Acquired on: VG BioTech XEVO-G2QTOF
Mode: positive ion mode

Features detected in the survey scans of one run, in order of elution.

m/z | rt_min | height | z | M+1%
112.087 | 12.49 | 3.1e2 | - | -
254.155 | 12.49 | 2.3e2 | - | -
494.817 | 12.49 | 1.8e2 | - | -
124.086 | 12.50 | 4.3e2 | - | -
136.022 | 12.50 | 1.9e2 | - | -
187.123 | 12.50 | 1.5e2 | - | -
537.179 | 12.50 | 1.4e2 | - | -
347.183 | 12.52 | 2.2e2 | - | -
139.987 | 12.52 | 2.2e2 | - | -
421.253 | 12.52 | 1.2e2 | - | -
251.183 | 12.53 | 1.5e2 | - | -
558.070 | 12.53 | 1.3e2 | - | -
200.996 | 12.54 | 3.9e2 | - | -
354.407 | 12.54 | 3.0e2 | - | -
202.179 | 12.54 | 2.5e2 | - | -
231.098 | 12.54 | 1.3e2 | - | -
289.141 | 12.55 | 4.2e2 | - | -
112.020 | 12.55 | 2.4e2 | - | -
242.282 | 12.55 | 2.2e2 | - | -
275.127 | 12.55 | 1.3e2 | - | -
226.168 | 12.55 | 1.3e2 | - | -
363.150 | 12.56 | 2.1e2 | - | -
349.181 | 12.59 | 2.7e2 | - | -
129.109 | 12.59 | 1.6e2 | - | -
353.211 | 12.59 | 1.6e2 | - | -
254.152 | 12.61 | 3.4e2 | - | -
421.259 | 12.61 | 1.9e2 | - | -
212.160 | 12.61 | 1.7e2 | - | -
240.161 | 12.62 | 4.0e2 | - | -
236.970 | 12.62 | 2.7e2 | - | -
393.227 | 12.62 | 2.2e2 | - | -
391.286 | 12.62 | 1.9e2 | - | -
111.090 | 12.62 | 1.9e2 | - | -
235.181 | 12.62 | 1.8e2 | - | -
187.128 | 12.62 | 1.6e2 | - | -
234.965 | 12.63 | 2.8e2 | - | -
525.229 | 12.63 | 1.7e2 | - | -
182.962 | 12.63 | 1.5e2 | - | -
365.177 | 12.63 | 1.3e2 | - | -
273.169 | 12.63 | 1.3e2 | - | -
170.984 | 12.64 | 2.1e2 | - | -
240.152 | 12.64 | 1.9e2 | - | -
494.808 | 12.64 | 1.7e2 | - | -
289.147 | 12.66 | 3.6e2 | - | -
251.188 | 12.66 | 3.0e2 | - | -
86.077 | 12.66 | 1.3e2 | - | -
142.099 | 12.67 | 1.2e2 | - | -
112.088 | 12.68 | 4.5e2 | - | -
200.992 | 12.68 | 2.6e2 | - | -
202.177 | 12.68 | 1.3e2 | - | -
399.184 | 12.68 | 1.2e2 | - | -
154.991 | 12.73 | 2.4e2 | - | -
187.124 | 12.73 | 2.0e2 | - | -
142.962 | 12.73 | 1.9e2 | - | -
102.091 | 12.73 | 1.5e2 | - | -
70.064 | 12.73 | 1.4e2 | - | -
124.084 | 12.74 | 4.0e2 | - | -
129.112 | 12.74 | 1.7e2 | - | -
97.967 | 12.74 | 1.6e2 | - | -
139.962 | 12.74 | 1.4e2 | - | -
124.089 | 12.75 | 3.2e2 | - | -
122.094 | 12.75 | 1.2e2 | - | -
225.991 | 12.77 | 1.6e2 | - | -
137.964 | 12.79 | 4.2e2 | - | -
91.006 | 12.79 | 3.9e2 | - | -
153.958 | 12.79 | 3.3e2 | - | -
221.993 | 12.79 | 3.1e2 | - | -
89.008 | 12.79 | 2.0e2 | - | -
252.461 | 12.79 | 2.0e2 | - | -
186.953 | 12.79 | 1.5e2 | - | -
92.502 | 12.81 | 3.0e2 | - | -
100.508 | 12.81 | 2.0e2 | - | -
181.982 | 12.83 | 1.9e2 | - | -
199.993 | 12.83 | 1.2e2 | - | -
153.996 | 12.86 | 1.6e2 | - | -
140.952 | 12.87 | 4.1e2 | - | -
127.973 | 12.87 | 1.9e2 | - | -
242.982 | 12.87 | 1.9e2 | - | -
151.979 | 12.87 | 1.7e2 | - | -
108.962 | 12.87 | 1.7e2 | - | -
143.038 | 12.87 | 3.9e2 | - | -
102.013 | 12.87 | 3.5e2 | - | -
124.956 | 12.87 | 2.0e2 | - | -
193.006 | 12.87 | 1.7e2 | - | -
153.011 | 12.87 | 1.4e2 | - | -
137.986 | 12.87 | 1.4e2 | - | -
130.491 | 12.88 | 1.3e2 | - | -
150.988 | 12.88 | 1.2e2 | - | -
130.968 | 12.89 | 1.8e2 | - | -
111.982 | 12.89 | 1.3e2 | - | -
176.955 | 12.89 | 3.8e2 | - | -
215.887 | 12.90 | 1.2e2 | - | -
258.911 | 12.90 | 2.8e2 | - | -
202.954 | 12.90 | 2.3e2 | - | -
199.025 | 12.90 | 1.5e2 | - | -
161.980 | 12.91 | 1.7e2 | - | -
353.833 | 12.91 | 3.5e2 | - | -
253.906 | 12.91 | 2.4e2 | - | -
160.985 | 12.91 | 1.5e2 | - | -
213.886 | 12.91 | 1.2e2 | - | -
156.988 | 12.92 | 2.9e2 | - | -
160.981 | 12.92 | 2.9e2 | - | -
341.804 | 12.92 | 1.8e2 | - | -
243.885 | 12.92 | 1.4e2 | - | -
259.886 | 12.92 | 1.1e2 | - | -
249.913 | 12.92 | 3.9e2 | - | -
229.935 | 12.92 | 3.7e2 | - | -
144.979 | 12.92 | 3.1e2 | - | -
255.920 | 12.92 | 3.1e2 | - | -
199.980 | 12.92 | 1.9e2 | - | -
171.991 | 12.92 | 1.2e2 | - | -
140.471 | 12.92 | 1.2e2 | - | -
286.906 | 12.92 | 2.0e2 | - | -
149.928 | 12.92 | 1.6e2 | - | -
182.966 | 12.93 | 3.6e2 | - | -
90.503 | 12.93 | 2.2e2 | - | -
169.000 | 12.93 | 1.6e2 | - | -
193.003 | 12.93 | 1.6e2 | - | -
258.917 | 12.93 | 2.9e2 | - | -
178.989 | 12.93 | 2.6e2 | - | -
146.980 | 12.93 | 2.3e2 | - | -
190.956 | 12.93 | 1.9e2 | - | -
243.882 | 12.93 | 1.9e2 | - | -
125.961 | 12.93 | 1.7e2 | - | -
140.948 | 12.93 | 1.7e2 | - | -
166.986 | 12.94 | 1.7e2 | - | -
239.882 | 12.94 | 1.4e2 | - | -
150.991 | 12.94 | 1.3e2 | - | -
102.010 | 12.94 | 1.9e2 | - | -
158.986 | 12.94 | 1.4e2 | - | -
283.917 | 12.94 | 1.4e2 | - | -
90.506 | 12.95 | 3.5e2 | - | -
153.013 | 12.95 | 1.3e2 | - | -
166.982 | 12.95 | 1.2e2 | - | -
102.013 | 12.96 | 4.2e2 | - | -
111.521 | 12.96 | 3.0e2 | - | -
181.981 | 12.96 | 2.7e2 | - | -
111.985 | 12.96 | 2.4e2 | - | -
125.966 | 12.96 | 1.8e2 | - | -
127.969 | 12.96 | 1.8e2 | - | -
315.883 | 12.96 | 1.8e2 | - | -
153.961 | 12.96 | 1.7e2 | - | -
280.915 | 12.96 | 1.4e2 | - | -
115.965 | 12.97 | 2.0e2 | - | -
255.915 | 12.97 | 1.9e2 | - | -
154.972 | 12.97 | 2.6e2 | - | -
141.982 | 12.97 | 2.1e2 | - | -
137.987 | 12.97 | 1.3e2 | - | -
146.984 | 12.97 | 1.3e2 | - | -
270.884 | 12.97 | 1.2e2 | - | -
147.931 | 13.01 | 1.4e2 | - | -
193.924 | 13.01 | 1.5e2 | - | -
138.994 | 13.01 | 1.5e2 | - | -
109.022 | 13.03 | 3.8e2 | - | -
110.521 | 13.03 | 3.7e2 | - | -
199.988 | 13.03 | 2.7e2 | - | -
102.016 | 13.03 | 1.8e2 | - | -
181.975 | 13.03 | 1.7e2 | - | -
143.961 | 13.04 | 2.7e2 | - | -
156.991 | 13.04 | 2.5e2 | - | -
180.989 | 13.04 | 2.4e2 | - | -
149.929 | 13.04 | 1.7e2 | - | -
139.964 | 13.04 | 1.7e2 | - | -
242.886 | 13.04 | 1.5e2 | - | -
140.952 | 13.05 | 2.3e2 | - | -
178.992 | 13.05 | 2.0e2 | - | -
144.985 | 13.06 | 2.3e2 | - | -
147.970 | 13.06 | 1.8e2 | - | -
131.965 | 13.06 | 1.4e2 | - | -
140.995 | 13.08 | 3.3e2 | - | -
196.996 | 13.08 | 2.2e2 | - | -
152.996 | 13.08 | 1.3e2 | - | -
169.965 | 13.09 | 3.7e2 | - | -
98.511 | 13.09 | 3.0e2 | - | -
156.993 | 13.09 | 1.2e2 | - | -
97.970 | 13.10 | 2.0e2 | - | -
149.984 | 13.10 | 1.9e2 | - | -
219.927 | 13.10 | 1.9e2 | - | -
138.480 | 13.10 | 1.1e2 | - | -
182.962 | 13.11 | 4.1e2 | - | -
111.519 | 13.11 | 2.1e2 | - | -
176.971 | 13.11 | 1.4e2 | - | -
183.959 | 13.11 | 1.2e2 | - | -
159.971 | 13.14 | 2.2e2 | - | -
128.972 | 13.14 | 1.8e2 | - | -
188.956 | 13.14 | 1.5e2 | - | -
156.965 | 13.16 | 4.4e2 | - | -
154.966 | 13.16 | 4.1e2 | - | -
159.961 | 13.16 | 3.0e2 | - | -
90.507 | 13.16 | 1.8e2 | - | -
174.952 | 13.16 | 1.3e2 | - | -
97.967 | 13.17 | 2.7e2 | - | -
193.929 | 13.17 | 1.5e2 | - | -
183.987 | 13.19 | 3.6e2 | - | -
236.941 | 13.19 | 1.4e2 | - | -
172.991 | 13.20 | 1.5e2 | - | -
111.523 | 13.20 | 1.4e2 | - | -
160.962 | 13.20 | 1.2e2 | - | -
125.963 | 13.21 | 1.5e2 | - | -
190.958 | 13.21 | 1.2e2 | - | -
